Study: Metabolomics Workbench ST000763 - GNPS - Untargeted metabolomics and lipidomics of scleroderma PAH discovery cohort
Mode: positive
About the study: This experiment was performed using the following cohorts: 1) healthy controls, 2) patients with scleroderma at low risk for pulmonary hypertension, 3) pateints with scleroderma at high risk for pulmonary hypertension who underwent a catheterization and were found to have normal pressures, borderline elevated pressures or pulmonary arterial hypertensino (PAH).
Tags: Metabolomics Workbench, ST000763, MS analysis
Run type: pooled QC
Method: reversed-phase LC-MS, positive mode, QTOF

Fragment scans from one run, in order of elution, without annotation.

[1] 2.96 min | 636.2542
mz	636.2596	541.0464	184.0690	100.1132	83.0858
Intensity	100	3	1	28	1

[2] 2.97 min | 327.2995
mz	327.2976	251.0529	250.9989	228.0981	215.0248	174.9924	153.0671	152.0630	100.1110	98.9853
Intensity	35	36	88	17	40	67	21	18	57	100

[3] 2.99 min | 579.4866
mz	579.4952	561.4867	543.4783	543.4543	525.4495	462.3912	401.3270	173.1351	171.1007	59.0616
Intensity	100	43	3	8	7	4	3	2	4	6

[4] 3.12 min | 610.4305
mz	610.4249	593.4780	593.4550	557.3795	547.4675	482.3720	434.3705	417.3698	279.2299	151.0746
Intensity	100	6	5	18	6	7	20	39	6	19

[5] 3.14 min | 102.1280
mz	102.1298	74.1007	60.0840	60.0471	58.0683
Intensity	100	4	12	62	8

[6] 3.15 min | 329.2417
mz	329.2434	253.0025	252.9925	250.9985	176.9910	174.9921	98.9835	88.1167	80.9735	62.0614
Intensity	100	8	5	12	8	16	36	1	4	1

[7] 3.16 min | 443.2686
mz	383.2839	383.2563	323.2279	309.2131	309.1926
Intensity	16	32	100	99	17

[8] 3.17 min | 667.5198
mz	667.5181	649.5177	607.5006	607.4673	383.2430	323.2265	309.2114
Intensity	100	2	6	2	4	14	31

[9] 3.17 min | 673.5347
mz	673.5329	613.4927	613.3983	574.3906	389.2585	367.2776	329.2416
Intensity	66	5	3	3	5	14	100

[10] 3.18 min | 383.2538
mz	383.2562	323.2255	322.9868	309.2110
Intensity	56	100	4	8

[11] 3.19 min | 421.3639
mz	421.3607	380.2347	339.2063	338.2140	320.2228	257.0001	169.0241	143.1563	113.0012	84.0824
Intensity	100	3	7	6	3	7	47	6	24	2

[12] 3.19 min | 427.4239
mz	427.4232	409.2690	345.2066	345.1930	328.3225	307.2477	175.0463	101.1169	100.1144	83.0885
Intensity	82	13	18	8	77	69	39	12	100	22

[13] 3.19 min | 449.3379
mz	449.3435	389.2631	389.2500	367.2848	315.2252	137.0207	104.9917	59.0612
Intensity	32	7	14	100	13	3	7	5

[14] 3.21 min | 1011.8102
mz	1011.8205	951.8040	951.6081	727.5593	667.5606	667.5167	667.3494	635.4982	383.2504	309.2131
Intensity	100	6	17	16	7	88	4	6	7	5

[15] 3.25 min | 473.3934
mz	244.1853	88.1134	88.0770	70.0659
Intensity	7	75	100	4

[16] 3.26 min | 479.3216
mz	461.4049	461.3841	443.3596	358.9223	140.0699	89.1182	89.0822	88.1139	88.0778	59.0634
Intensity	29	60	19	25	21	42	8	69	37	100

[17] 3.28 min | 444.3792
mz	444.3800	427.2972	399.2440	324.2273	315.1746	310.2092	309.2125	184.0692	100.1130	59.0633
Intensity	100	4	1	1	1	2	2	1	2	31

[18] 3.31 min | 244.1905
mz	227.1667	226.1778	208.1672	186.0098	163.1535	163.1444	143.0524	143.0207	124.0243	101.9512
Intensity	97	30	65	100	32	92	42	91	54	59

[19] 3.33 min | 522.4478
mz	522.4474	505.4295	505.4080	487.4016	469.4261	451.3865	184.0721	102.1297	101.1072	100.1132
Intensity	38	100	22	24	11	11	43	25	18	38

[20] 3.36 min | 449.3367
mz	449.3341	366.2128	356.0703	344.9409	59.0788	59.0626
Intensity	100	10	14	7	8	53

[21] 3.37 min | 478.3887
mz	478.3847	460.3877	165.0784	150.0925	88.1128	88.0778	70.0665
Intensity	100	6	4	3	70	38	2

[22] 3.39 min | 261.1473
mz	201.0678	159.0318	158.9965	141.0051	140.0107	140.0022	99.9836	98.9767	96.9621
Intensity	6	17	54	16	11	31	22	100	9

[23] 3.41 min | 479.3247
mz	461.3742	314.9594	165.0595	89.1173	89.0801	88.1134	88.0755	59.0616
Intensity	11	27	33	19	16	100	52	8

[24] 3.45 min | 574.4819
mz	574.4733	557.4587	556.4535	539.4429	521.4424	473.3660	459.3546	279.2310	277.2148	100.1118
Intensity	100	82	4	17	7	6	3	18	19	6

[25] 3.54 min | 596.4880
mz	596.4913	579.4955	561.4830	543.4759	525.4684	515.4767	419.3999	317.2009	279.2306	100.1131
Intensity	100	45	96	62	14	8	4	5	5	16

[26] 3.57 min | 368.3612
mz	368.3643	351.2566	333.2745	308.1970	281.1066	128.9564	124.0773	100.1150	88.1096	59.0627
Intensity	45	10	16	16	54	6	24	47	25	100

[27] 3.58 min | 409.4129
mz	392.2897	391.3493	280.1682	279.1532	168.0371	167.0332	150.0268	149.0224	114.1369	100.1138
Intensity	82	6	12	7	5	14	56	100	6	13

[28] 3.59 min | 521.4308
mz	521.4253	504.3014	381.3260	327.0012	59.0627
Intensity	100	20	17	63	58

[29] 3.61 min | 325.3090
mz	325.3120	308.2553	280.1165	280.0811	223.1039	208.1693	180.1747	127.0884	88.1126	59.0635
Intensity	97	71	79	23	30	100	36	30	56	21

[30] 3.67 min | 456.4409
mz	415.2948	407.3501	396.1364	393.3790	373.1822	344.9435	102.1242	100.1140	88.1102	83.0880
Intensity	16	48	21	21	31	33	11	100	28	14

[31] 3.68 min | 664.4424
mz	664.4451	629.4096	629.3865	604.4177	601.4155	301.1449	283.1364	265.2482	229.1222	161.1320
Intensity	100	35	6	6	9	11	11	7	8	18

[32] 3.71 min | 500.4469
mz	500.4466	127.0837	102.1248	100.1289	100.1161
Intensity	100	50	34	11	34

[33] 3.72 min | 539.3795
mz	539.3764	479.2018	281.0435	166.0623	104.1007
Intensity	98	61	63	24	100

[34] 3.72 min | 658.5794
mz	658.5771	600.4512	598.4174	598.2951	597.3909	317.1870	317.1682	267.1598	100.1122	83.0843
Intensity	100	6	86	15	2	4	3	3	36	9

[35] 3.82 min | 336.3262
mz	336.3308	319.3208	319.2958	319.2767	301.2844	240.2351	161.1367	135.1193	133.1015	83.0906
Intensity	100	6	35	9	6	10	6	10	12	14

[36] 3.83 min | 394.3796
mz	333.9722	210.1293	195.1194	152.0314	151.0343	150.0202	149.0237	127.0832	100.1111	59.0622
Intensity	34	45	37	46	32	100	49	31	46	65

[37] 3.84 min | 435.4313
mz	435.4343	417.3749	400.3287	352.1959	352.1867	276.1633	249.0808	184.0785	127.0868	100.1132
Intensity	100	63	15	29	24	13	16	12	12	55

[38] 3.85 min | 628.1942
mz	628.1956	445.1224	429.0876	371.0999	355.0683	341.0163	281.0505	266.9977	223.0625	207.0324
Intensity	63	33	16	100	97	19	23	24	23	9

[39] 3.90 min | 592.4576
mz	592.4547	575.4691	557.4711	557.4567	539.4475	534.3633	459.3480	403.3587	279.2318	100.1133
Intensity	100	10	3	6	4	4	22	4	5	25

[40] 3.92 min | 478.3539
mz	478.3500	391.2834	371.1092	281.0591	149.0266	100.1137	88.1138	88.0769
Intensity	73	11	3	3	3	3	100	41

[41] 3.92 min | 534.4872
mz	534.4919	517.2465	517.2269	474.2710	439.1325	414.2699	411.0945	397.0361	151.0689	100.1126
Intensity	100	28	20	18	19	10	7	38	6	61

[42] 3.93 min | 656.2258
mz	656.2279	371.1038
Intensity	100	5

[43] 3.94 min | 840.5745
mz	840.5726	822.5647	804.5524	780.3870	736.3705	702.4640	184.0751
Intensity	100	14	1	2	1	1	16

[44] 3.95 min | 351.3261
mz	351.3273	309.1940	309.1561	268.1686	268.1547	249.1441	209.1614	197.1290	196.1473	143.1544
Intensity	100	92	24	47	47	33	25	24	19	24

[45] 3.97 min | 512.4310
mz	512.4248	495.3716	477.3608	421.3665	407.3578	389.3544	381.3348	327.1995	177.1074	74.0989
Intensity	100	95	14	17	16	12	28	17	11	36

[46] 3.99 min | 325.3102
mz	325.3062	308.2643	308.1813	280.0849	226.1859	223.1073	208.1716	88.1155	84.0800	57.0731
Intensity	100	15	21	15	18	24	23	30	13	18

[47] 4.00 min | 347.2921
mz	347.2881	330.0008	252.0053	220.9575	181.0501	174.9933	139.0096	100.1120	98.9826	80.9728
Intensity	100	38	21	12	21	14	5	3	24	7

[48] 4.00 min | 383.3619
mz	383.3619	365.3190	325.2874	322.9758	296.1575	279.2069	256.9994	183.1176	81.0701	59.0620
Intensity	100	27	34	34	33	24	30	26	30	98

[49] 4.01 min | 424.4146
mz	407.3298	337.1783	325.2874	308.2495	239.1446	133.0843	127.0870	100.1120	83.0910	55.0585
Intensity	16	5	59	7	18	9	3	100	4	9

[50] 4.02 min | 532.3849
mz	532.3772	497.4044	497.3807	370.3307	353.3122	333.3098	325.3029	313.2796	177.1592
Intensity	100	11	17	10	5	18	13	13	22

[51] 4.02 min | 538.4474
mz	521.3896	521.1215	503.3746	415.0461	281.0447	223.0627	207.0329	100.1131	83.0877	59.0641
Intensity	16	12	16	7	15	39	28	100	3	30

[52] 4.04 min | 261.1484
mz	201.0676	201.0235	177.0739	160.0369	159.0289	158.9999	141.0042	139.9987	99.9783	98.9759
Intensity	7	7	9	30	17	18	12	10	27	100

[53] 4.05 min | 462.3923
mz	462.3860	445.1197	444.3853	444.3599	429.0852	427.3623	363.2353	341.0152	166.0844	151.0802
Intensity	100	28	59	5	23	7	6	37	6	7

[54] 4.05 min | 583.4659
mz	583.4688	565.4148	565.3946	523.3557	523.3343	501.3687	501.3548	187.1486	181.1140	119.0842
Intensity	100	5	2	3	4	8	2	2	2	3

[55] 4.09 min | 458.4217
mz	458.4155	441.3909	391.3444	381.2940	375.1989	204.1039	100.1104	88.1134	88.0775	70.0693
Intensity	85	8	5	5	8	7	9	100	72	5

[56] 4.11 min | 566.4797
mz	479.3731	461.3632	419.3507	391.3182	369.3525	321.2415	279.1923	153.0554	88.1130	88.0769
Intensity	68	9	15	3	100	4	4	3	43	3

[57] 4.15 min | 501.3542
mz	501.3581	111.0911
Intensity	100	7

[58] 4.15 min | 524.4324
mz	479.3685	419.3543	205.1213	184.0756	165.0916	134.0723	104.1056	89.0605	88.1107	60.0848
Intensity	100	9	13	67	6	16	49	9	9	4

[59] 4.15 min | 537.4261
mz	537.4249	59.0644
Intensity	55	100

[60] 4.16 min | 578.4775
mz	561.4876	543.4768	543.4627	525.4697	479.3698	461.3642	419.3479	321.2419	279.2350	100.1123
Intensity	100	16	6	12	62	6	25	7	8	10
